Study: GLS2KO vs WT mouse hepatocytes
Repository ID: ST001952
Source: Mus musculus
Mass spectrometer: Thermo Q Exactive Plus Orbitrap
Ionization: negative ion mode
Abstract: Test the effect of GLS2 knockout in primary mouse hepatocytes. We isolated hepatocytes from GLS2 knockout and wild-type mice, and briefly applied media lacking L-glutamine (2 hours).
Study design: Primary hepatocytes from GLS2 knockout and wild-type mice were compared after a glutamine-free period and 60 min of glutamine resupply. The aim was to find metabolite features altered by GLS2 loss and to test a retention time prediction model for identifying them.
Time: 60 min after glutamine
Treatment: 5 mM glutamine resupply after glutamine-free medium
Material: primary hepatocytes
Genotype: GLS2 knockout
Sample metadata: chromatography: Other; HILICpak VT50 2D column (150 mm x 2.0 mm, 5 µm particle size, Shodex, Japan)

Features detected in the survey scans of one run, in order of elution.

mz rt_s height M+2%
186.0770 326 4.5e4 -
188.0928 326 4.4e4 -
100.9532 326 4.3e4 -
131.0349 326 4.0e4 -
128.0716 326 3.3e4 -
438.0765 326 3.1e4 -
127.2545 326 3.0e4 -
108.0455 326 2.9e4 -
96.9601 327 3.7e4 -
224.9031 328 2.0e5 -
126.8583 328 8.0e4 -
126.5562 328 4.9e4 -
266.8143 329 9.5e4 -
294.7716 329 6.6e4 -
127.6026 329 5.5e4 -
133.0519 329 4.6e4 -
157.0520 329 4.3e4 -
240.8771 330 4.8e4 -
116.0255 331 1.5e5 -
264.9343 331 1.2e5 -
348.8961 331 8.9e4 -
127.0149 331 7.7e4 -
432.8578 331 5.3e4 -
112.8627 331 4.2e4 -
386.0630 331 3.6e4 -
516.8185 332 5.2e4 -
113.1083 332 4.3e4 -
600.7806 332 3.7e4 -
684.7451 332 3.1e4 -
91.0302 332 8.6e4 -
128.9797 332 3.4e4 -
128.9393 332 3.4e4 -
616.7566 333 1.9e5 46
784.6815 333 9.5e4 50
384.8403 333 7.1e4 -
868.6434 333 3.8e4 -
630.6757 333 3.0e4 -
800.6551 334 1.4e5 68
700.7191 334 1.1e5 59
378.7896 334 6.1e4 -
300.8787 334 5.7e4 -
636.7258 334 4.6e4 -
468.8013 334 4.6e4 -
352.8492 334 3.9e4 -
720.6885 334 3.9e4 -
128.9384 334 3.7e4 -
546.7115 334 3.1e4 -
436.8107 334 2.9e4 -
129.1100 335 1.0e5 -
884.6174 335 7.2e4 76
552.7617 335 6.5e4 -
128.8096 336 2.6e5 -
129.1091 336 2.3e5 -
116.0255 336 1.3e5 -
326.8931 336 3.0e4 -
299.8840 337 3.8e4 -
127.0149 338 6.4e4 -
129.6738 338 4.1e4 -
121.0296 339 9.4e4 -
172.9858 339 8.5e4 -
118.9308 339 5.0e4 -
128.2511 339 4.3e4 -
164.0717 342 6.2e4 -
158.0472 342 3.6e4 -
128.2518 342 3.0e4 -
129.6732 342 2.9e4 -
462.7509 342 6.3e4 -
89.0146 342 3.4e4 -
116.0255 343 1.3e5 -
354.9245 345 7.2e4 -
438.8861 345 4.3e4 -
522.8469 345 3.4e4 -
171.0275 347 7.1e4 -
127.0149 347 6.2e4 -
268.9081 347 3.0e4 -
157.0520 348 5.4e4 -
200.0331 349 4.4e4 -
125.0180 350 1.8e5 -
178.0180 350 5.5e4 -
98.0070 350 4.7e4 -
133.0519 350 4.4e4 -
129.1101 350 4.2e4 -
102.9331 350 3.5e4 -
142.0411 350 3.2e4 -
158.9701 352 1.5e5 -
599.3212 352 8.7e4 -
339.2333 352 5.0e4 -
619.2917 354 1.3e5 -
342.0003 354 3.5e4 -
425.9618 354 3.2e4 -
267.0734 354 3.1e4 -
127.0511 357 1.3e5 -
129.1091 357 6.2e4 -
78.9189 358 7.5e4 -
212.8646 358 5.6e4 -
116.0255 359 1.6e5 -
258.0386 359 1.5e5 -
71.0139 359 1.4e5 -
126.2139 359 3.9e4 -
127.6019 359 3.8e4 -
178.0510 360 5.3e4 -
171.0678 360 3.0e4 -
127.0522 360 8.6e4 -
158.0472 360 4.3e4 -
126.9252 361 3.6e4 -
78.9189 362 2.5e5 -
82.0299 362 7.2e4 -
164.8782 362 4.2e4 -
123.0564 362 4.2e4 -
162.8803 362 3.8e4 -
126.8841 362 3.8e4 -
126.8581 362 3.7e4 -
144.0315 362 3.1e4 -
91.0302 363 9.4e4 -
126.8853 364 5.3e4 -
126.9254 364 5.0e4 -
126.9522 366 3.0e4 -
595.2901 367 3.7e4 -
362.7147 368 1.5e5 -
93.0288 368 1.0e5 -
109.0407 368 9.7e4 -
148.0438 368 8.3e4 -
126.8585 368 4.5e4 -
157.0519 369 5.3e4 -
158.0472 370 4.3e4 -
126.8588 370 3.3e4 -
127.0509 372 1.8e5 -
105.0458 373 3.4e4 -
117.0207 374 8.6e4 -
228.9941 375 7.8e4 -
278.8539 375 3.5e4 -
127.2547 375 3.0e4 -
110.0360 376 2.2e5 -
316.7394 376 1.3e5 -
116.9346 376 9.4e4 -
157.0520 376 4.7e4 -
318.7376 377 6.1e4 -
96.9601 377 3.3e4 -
90.0098 378 1.1e5 -
119.0363 378 5.5e4 -
242.0647 378 5.2e4 -
134.0472 379 1.8e5 -
113.0357 379 1.2e5 -
129.1091 379 3.8e4 -
186.1136 380 5.2e4 -
132.0124 384 1.2e5 -
187.1089 384 7.2e4 -
82.0411 384 6.7e4 -
126.8852 384 6.3e4 -
126.2141 384 6.2e4 -
341.9226 384 5.2e4 -
133.0519 384 4.7e4 -
145.0519 384 3.0e4 -
294.7715 384 1.0e5 -
105.0458 384 3.5e4 -
360.7151 385 1.6e5 -
266.8143 385 8.3e4 -
126.8846 385 6.5e4 -
157.0520 385 4.6e4 -
240.8770 386 9.5e4 -
91.0302 386 8.3e4 -
101.0244 387 2.4e5 -
113.0357 387 1.1e5 -
224.9031 387 8.6e4 -
488.9760 387 3.2e4 -
100.9609 387 3.1e4 -
207.9688 388 2.4e5 -
289.8757 388 1.9e5 -
402.9602 388 1.9e5 -
405.0147 388 6.5e4 -
76.0121 388 5.0e4 -
251.9196 389 1.7e5 -
286.9780 389 1.3e5 -
116.9346 389 1.1e5 -
412.1764 389 6.0e4 -
270.8122 389 5.1e4 -
343.9771 389 3.5e4 -
513.1461 390 2.4e5 -
365.0041 390 2.3e5 -
249.0219 390 2.0e5 -
125.0069 390 1.2e5 -
217.8359 390 8.6e4 -
468.0498 390 5.8e4 -
235.3282 390 5.2e4 -
125.0044 390 5.0e4 -
238.8738 390 4.9e4 -
79.9568 390 4.0e4 -
275.9561 390 3.8e4 -
259.9821 391 2.4e5 -
389.0407 391 2.0e5 -
236.7177 391 1.7e5 -
238.0885 391 1.6e5 -
238.0913 391 1.3e5 -
264.9343 391 1.1e5 -
250.8404 391 8.6e4 -
142.9962 391 7.7e4 -
193.9907 391 7.0e4 -
79.9561 391 6.4e4 -
123.9021 391 2.2e5 -
341.9222 391 2.2e5 -
420.9962 391 1.6e5 -
237.4642 391 1.6e5 -
124.1484 391 1.3e5 -
442.0473 391 1.2e5 -
311.0241 391 1.2e5 -
384.9355 391 1.1e5 -
422.9934 391 1.0e5 -
254.9816 391 8.7e4 -
555.1317 391 8.4e4 -
442.8945 391 7.3e4 -
432.8655 391 7.3e4 -
249.9637 391 5.4e4 -
133.0519 391 5.2e4 -
190.8847 392 1.7e5 -
215.1038 392 1.3e5 -
126.2132 392 1.0e5 -
127.6024 392 1.0e5 -
189.0404 392 9.0e4 -
118.9307 392 8.7e4 -
413.8009 392 8.0e4 -
112.8637 392 7.2e4 -
226.8162 392 7.1e4 -
500.0050 392 6.8e4 -
299.0430 392 6.0e4 -
165.0192 392 5.3e4 -
100.0040 392 3.6e4 -
191.0197 392 3.1e4 -
297.8833 393 2.5e5 -
299.8803 393 2.4e5 -
134.8946 393 2.3e5 -
357.8391 393 2.3e5 -
108.9019 393 2.1e5 -
414.9615 393 1.9e5 -
284.7748 393 1.9e5 -
241.9217 393 1.8e5 -
586.8410 393 1.7e5 -
526.8840 393 1.7e5 -
355.8421 393 1.7e5 -
530.8781 393 1.6e5 -
82.0298 393 1.5e5 -
415.7977 393 1.5e5 -
357.0028 393 1.3e5 -
110.8990 393 1.3e5 -
588.8380 393 1.3e5 -
359.8361 393 1.2e5 -
130.0509 393 1.2e5 -
473.7565 393 1.1e5 -
282.7777 393 1.1e5 -
702.7603 393 1.1e5 -
286.7720 393 1.1e5 -
150.0230 393 9.7e4 -
584.8437 393 9.5e4 -
644.8011 393 9.1e4 -
704.7578 393 8.9e4 -
301.8773 393 8.7e4 -
229.1193 393 8.2e4 -
417.7949 393 8.1e4 -
126.5562 393 8.0e4 -
648.7953 393 7.8e4 -
518.6063 393 7.8e4 -
344.7309 393 7.5e4 -
762.7180 393 7.4e4 -
475.7530 393 6.9e4 -
533.7112 393 6.7e4 -
136.8916 393 6.7e4 -
127.2546 393 6.7e4 -
474.9167 393 6.2e4 -
224.8191 393 6.1e4 -
822.6724 393 5.5e4 -
152.0118 393 5.5e4 -
591.6704 393 5.3e4 -
764.7151 393 5.3e4 -
346.7279 393 3.5e4 -
113.0023 393 3.4e4 -
646.7975 394 1.1e5 -
126.2137 394 1.0e5 -
720.6135 394 7.6e4 -
460.6479 394 7.3e4 -
706.7550 394 6.4e4 -
92.9150 394 5.8e4 -
649.6312 394 5.3e4 -
578.5629 394 5.2e4 -
749.5949 394 5.0e4 -
94.9381 394 4.7e4 -
589.6738 394 4.6e4 -
74.0247 395 2.2e5 -
127.0521 395 1.9e5 -
92.9156 395 7.5e4 -
94.9121 395 4.9e4 -
126.9523 395 4.8e4 -
590.8346 395 4.5e4 -
532.8753 395 4.5e4 -
126.8752 395 4.2e4 -
152.0023 395 4.0e4 -
818.6780 395 3.9e4 -
188.0615 395 1.2e5 -
342.7339 395 1.1e5 -
94.9807 395 9.8e4 -
462.6446 395 6.5e4 -
94.4776 395 5.5e4 -
568.5802 395 5.4e4 -
576.5662 395 5.3e4 -
691.6338 395 5.3e4 -
718.6155 395 5.2e4 -
748.5948 395 4.9e4 -
520.6031 395 4.8e4 -
471.7590 395 4.8e4 -
750.5925 395 4.3e4 -
120.9754 395 3.9e4 -
664.0685 395 3.8e4 -
404.6866 395 3.7e4 -
398.6954 395 3.7e4 -
651.6284 395 3.5e4 -
636.5231 395 3.4e4 -
121.9719 396 2.0e5 -
450.6653 396 8.7e4 -
402.6896 396 7.3e4 -
721.6115 396 6.6e4 -
505.6278 396 4.1e4 -
574.5688 396 4.0e4 -
215.0328 397 9.3e4 -
858.3779 397 5.0e4 -
798.4216 398 2.6e5 -
92.4946 398 8.8e4 -
908.3470 398 5.8e4 -
160.0479 398 5.6e4 -
105.0635 398 5.5e4 -
627.5379 398 4.8e4 -
271.2529 398 3.6e4 -
267.2489 398 3.5e4 -
597.5585 398 3.3e4 -
156.8777 399 1.9e5 -
102.8499 399 1.7e5 -
103.0634 399 1.6e5 -
767.4461 399 1.1e5 -
146.0323 399 1.0e5 -
93.3644 399 9.0e4 -
652.5236 399 8.7e4 -
645.5346 399 8.4e4 -
686.4970 399 6.6e4 -
95.3756 399 6.1e4 -
124.9715 399 6.0e4 -
104.8438 399 5.7e4 -
268.3501 399 5.7e4 -
269.2508 399 5.2e4 -
270.3421 399 3.7e4 -
266.3580 399 3.5e4 -
144.0566 399 3.2e4 -
850.3900 400 1.1e5 -
821.4093 400 8.7e4 -
190.0585 400 8.4e4 -
92.9574 400 8.3e4 -
739.4630 400 8.2e4 -
853.3856 400 7.6e4 -
762.4530 400 4.3e4 -
634.5262 400 3.7e4 -
649.5285 401 2.6e5 -
624.5434 401 2.3e5 -
617.5542 401 1.9e5 -
737.4658 401 1.9e5 -
588.5729 401 1.8e5 -
592.5671 401 1.6e5 -
708.4872 401 1.3e5 -
856.3811 401 1.1e5 -
587.5747 401 1.1e5 -
120.9795 401 1.0e5 -
705.4915 401 1.0e5 -
92.4948 401 7.3e4 -
827.4002 401 7.2e4 -
802.4145 401 7.1e4 -
623.5448 401 6.8e4 -
140.9862 401 6.0e4 -
172.0666 401 6.0e4 -
672.5161 401 5.9e4 -
594.5642 401 5.9e4 -
92.9570 401 5.8e4 -
744.4547 401 5.6e4 -
880.3673 401 4.8e4 -
804.4110 401 4.3e4 -
657.5150 401 4.2e4 -
144.0352 401 1.4e5 -
733.4721 401 1.0e5 -
797.4228 401 9.3e4 -
688.4941 401 4.2e4 -
788.4365 401 3.9e4 -
915.3370 401 3.3e4 -
826.4012 402 7.6e4 -
143.0360 402 4.7e4 -
289.9944 402 3.1e4 -
126.9193 402 3.0e4 -
105.9572 403 6.6e4 -
126.8588 403 5.6e4 -
94.8951 403 4.1e4 -
160.0146 403 3.8e4 -
92.9095 403 3.0e4 -
765.4485 405 1.5e5 -
126.2135 405 1.3e5 -
127.6018 405 1.1e5 -
910.3438 405 1.1e5 88
94.4776 405 5.0e4 -
